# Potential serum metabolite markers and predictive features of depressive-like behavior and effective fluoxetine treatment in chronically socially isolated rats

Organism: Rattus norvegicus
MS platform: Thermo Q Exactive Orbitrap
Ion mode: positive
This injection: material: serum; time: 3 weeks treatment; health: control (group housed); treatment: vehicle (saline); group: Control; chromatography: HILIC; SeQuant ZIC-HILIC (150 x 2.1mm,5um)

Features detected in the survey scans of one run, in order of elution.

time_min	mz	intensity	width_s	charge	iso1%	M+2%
14.70	86.023	3.0e4	75	-	-	-
14.70	156.102	3.0e4	83	-	-	-
14.70	190.979	2.9e4	92	-	-	-
14.70	717.350	2.8e4	20	-	-	-
14.70	147.983	2.6e4	53	-	-	-
14.70	108.057	2.5e4	79	-	-	-
14.76	198.123	1.7e6	13	1	10	2
14.76	61.040	1.2e6	131	-	-	-
14.76	220.105	1.1e6	13	-	-	-
14.76	154.134	5.2e5	13	-	-	-
14.76	94.045	2.5e5	72	-	-	-
14.76	199.119	2.5e5	13	-	-	-
14.76	170.041	1.3e5	79	-	-	-
14.76	124.041	1.1e5	56	-	-	-
14.76	118.065	7.8e4	264	-	-	-
14.76	212.139	7.2e4	20	-	-	-
14.76	165.067	6.3e4	69	-	-	-
14.76	160.075	3.9e4	82	-	-	-
14.76	94.547	3.5e4	39	-	-	-
14.76	240.101	3.5e4	23	-	-	-
14.76	183.061	2.9e4	49	-	-	-
14.76	208.075	2.4e4	56	-	-	-
14.76	170.117	2.3e4	135	-	-	-
14.81	260.160	3.1e5	23	1	17	-
14.81	204.956	2.5e4	29	-	-	-
14.81	376.320	2.2e4	138	-	-	-
14.81	105.070	2.2e4	115	-	-	-
14.86	266.185	8.3e4	16	-	-	-
14.86	222.196	7.9e4	13	-	-	-
14.86	322.186	2.7e4	20	-	-	-
14.92	84.081	7.3e5	20	-	-	-
14.92	72.081	4.4e5	128	-	-	-
14.92	104.070	3.7e5	82	-	-	-
14.92	76.039	2.8e5	85	-	-	-
14.92	82.048	2.6e5	98	-	-	-
14.92	60.045	2.4e5	59	-	-	-
14.92	166.051	1.6e5	72	-	-	-
14.92	158.128	1.6e5	13	-	-	-
14.92	194.059	1.5e5	69	-	-	-
14.92	206.077	1.5e5	69	-	-	-
14.92	204.147	1.4e5	13	-	-	-
14.92	884.705	1.4e5	10	-	-	-
14.92	208.060	1.0e5	237	-	-	-
14.92	169.045	9.8e4	62	-	-	-
14.92	141.051	8.3e4	69	-	-	-
14.92	238.111	7.6e4	135	-	-	-
14.92	81.047	4.6e4	20	-	-	-
14.92	151.041	3.7e4	56	-	-	-
14.92	154.050	3.3e4	161	-	-	-
14.92	178.990	3.0e4	62	-	-	-
14.92	133.063	3.0e4	92	-	-	-
14.92	205.041	2.9e4	89	-	-	-
14.92	248.983	2.6e4	52	-	-	-
14.92	75.055	2.6e4	188	-	-	-
14.92	188.070	2.1e4	39	-	-	-
14.97	90.055	1.7e6	13	-	-	-
14.97	192.061	1.1e6	69	-	-	-
14.97	70.065	2.1e5	82	-	-	-
14.97	884.454	1.5e5	13	-	-	-
14.97	404.174	1.0e5	16	-	-	-
14.97	265.015	6.5e4	52	-	-	-
14.97	94.545	3.9e4	79	-	-	-
14.97	95.044	3.6e4	85	-	-	-
14.97	211.067	3.3e4	82	-	-	-
14.97	94.062	3.3e4	131	-	-	-
14.97	167.089	3.0e4	59	-	-	-
14.97	100.079	2.4e4	62	-	-	-
14.97	172.096	2.3e4	56	-	-	-
14.97	172.038	2.2e4	36	-	-	-
15.03	74.060	5.1e5	16	-	-	-
15.03	150.058	1.4e5	134	-	-	-
15.03	217.154	9.5e4	13	-	-	-
15.03	195.057	2.8e4	62	-	-	-
15.08	83.068	7.8e4	16	-	-	-
15.08	152.082	3.4e4	16	-	-	-
15.08	180.076	2.8e4	13	-	-	-
15.08	196.003	2.2e4	43	-	-	-
15.14	197.103	5.5e5	16	1	8	-
15.14	276.155	3.4e5	16	-	-	-
15.14	219.085	1.5e5	13	-	-	-
15.14	247.139	8.9e4	13	-	-	-
15.14	206.114	8.6e4	16	-	-	-
15.14	211.119	8.0e4	20	-	-	-
15.14	110.071	7.6e4	23	-	-	-
15.19	200.996	2.8e4	72	-	-	-
15.19	111.009	2.5e4	52	-	-	-
15.19	83.081	2.5e4	33	-	-	-
15.19	145.097	2.2e4	66	-	-	-
15.25	90.055	1.5e6	89	-	-	-
15.25	165.051	1.1e6	33	-	-	-
15.25	123.055	5.6e5	264	-	-	-
15.25	225.123	5.4e5	16	1	12	-
15.25	74.060	4.9e5	20	-	-	-
15.25	219.133	4.0e5	13	-	-	-
15.25	317.181	2.4e5	16	-	-	-
15.25	143.117	1.8e5	13	-	-	-
15.25	124.089	1.6e5	52	-	-	-
15.25	223.988	1.2e5	89	-	-	-
15.25	288.118	9.8e4	16	-	-	-
15.25	83.052	7.9e4	26	-	-	-
15.25	137.071	2.9e4	138	-	-	-
15.25	783.569	2.4e4	66	-	-	-
15.30	216.145	3.9e5	13	-	-	-
15.30	249.045	3.0e5	16	-	-	-
15.30	223.074	2.5e5	13	-	-	-
15.30	279.685	1.9e5	16	2	30	-
15.30	108.576	1.5e5	16	-	-	-
15.30	239.138	1.2e5	16	-	-	-
15.30	195.993	3.6e4	36	-	-	-
15.36	241.030	1.1e6	16	1	6	8
15.36	196.153	8.0e5	13	-	-	-
15.36	143.118	7.4e5	10	-	-	-
15.36	245.038	5.4e5	16	-	-	-
15.36	210.121	2.9e5	13	-	-	-
15.36	285.119	1.3e5	13	-	-	-
15.36	232.103	5.7e4	13	-	-	-
15.36	195.149	5.6e4	13	-	-	-
15.36	139.097	2.2e4	69	-	-	-
15.41	84.081	8.0e5	49	-	-	-
15.41	168.076	3.5e5	26	1	8	-
15.41	70.065	2.0e5	13	-	-	-
15.41	203.139	1.4e5	16	-	-	-
15.41	244.129	7.6e4	13	-	-	-
15.41	303.165	5.3e4	13	-	-	-
15.41	87.100	2.8e4	141	-	-	-
15.41	100.072	2.5e4	56	-	-	-
15.47	259.139	1.5e5	16	-	-	-
15.47	83.052	9.0e4	23	-	-	-
15.47	232.165	6.1e4	13	-	-	-
15.47	206.073	2.3e4	131	-	-	-
15.52	215.113	7.0e4	13	-	-	-
15.52	260.196	5.9e4	20	-	-	-
15.58	144.982	6.8e5	43	-	-	-
15.58	90.091	6.7e5	267	-	-	-
15.58	288.202	4.8e5	16	-	-	-
15.58	130.159	4.0e5	13	-	-	-
15.58	141.113	3.3e5	13	-	-	-
15.58	70.065	1.8e5	13	-	-	-
15.58	124.089	1.4e5	20	-	-	-
15.58	202.155	6.9e4	13	-	-	-
15.63	88.076	8.5e5	75	-	-	-
15.63	74.060	5.6e5	52	-	-	-
15.63	246.144	3.5e5	13	-	-	-
15.63	286.175	2.4e5	26	1	16	-
15.63	196.180	5.9e4	13	-	-	-
15.63	198.123	4.0e4	20	-	-	-
15.68	304.161	4.0e5	13	-	-	-
15.74	83.058	3.5e5	30	-	-	-
15.74	210.121	2.2e5	16	-	-	-
15.74	196.105	7.1e4	13	-	-	-
15.74	172.108	2.9e4	16	-	-	-
15.79	70.065	1.9e5	13	-	-	-
15.79	129.102	1.7e5	23	-	-	-
15.79	170.128	1.0e5	20	-	-	-
15.79	171.113	6.5e4	13	-	-	-
15.79	153.102	5.2e4	16	-	-	-
15.79	83.081	5.0e4	79	-	-	-
15.85	203.139	8.9e5	13	-	-	-
15.85	205.154	9.4e4	13	-	-	-
15.85	83.068	8.0e4	29	-	-	-
15.85	164.920	5.8e4	16	-	-	-
15.85	232.129	5.0e4	13	-	-	-
15.85	140.107	3.9e4	16	-	-	-
15.85	142.938	3.4e4	16	-	-	-
15.85	388.341	2.1e4	36	-	-	-
15.90	192.074	6.0e5	16	-	-	-
15.90	276.155	5.5e5	16	1	12	-
15.90	204.134	2.9e5	13	-	-	-
15.90	205.118	2.1e5	13	-	-	-
15.90	109.076	1.2e5	23	-	-	-
15.90	214.056	1.1e5	13	-	-	-
15.90	144.113	1.0e5	13	-	-	-
15.90	171.089	1.0e5	20	-	-	-
15.90	211.116	7.3e4	20	-	-	-
15.90	126.102	6.2e4	20	-	-	-
15.90	298.137	5.4e4	13	-	-	-
15.90	190.131	4.3e4	20	-	-	-
15.90	272.160	3.9e4	23	-	-	-
15.96	156.076	9.1e5	10	-	-	-
15.96	208.180	9.2e4	13	-	-	-
16.07	114.066	9.3e5	20	-	-	-
16.07	355.096	4.1e4	13	-	-	-
16.12	164.084	1.4e6	16	-	-	-
16.12	93.045	9.5e5	16	1	4	-
16.12	84.081	7.9e5	36	-	-	-
16.12	164.091	7.3e5	16	1	15	-
16.12	311.145	7.2e5	10	-	-	-
16.12	84.057	6.2e5	102	-	-	-
16.12	111.055	4.8e5	20	-	-	-
16.12	200.040	4.7e5	26	1	10	-
16.12	111.068	4.6e5	16	-	-	-
16.12	112.087	3.6e5	16	-	-	-
16.12	333.127	3.3e5	16	-	-	-
16.12	82.052	2.5e5	16	-	-	-
16.12	60.045	2.4e5	36	-	-	-
16.12	117.082	2.0e5	13	-	-	-
16.12	139.050	1.8e5	16	-	-	-
16.12	138.066	1.6e5	16	-	-	-
16.12	256.001	1.5e5	16	-	-	-
16.12	224.051	1.4e5	13	-	-	-
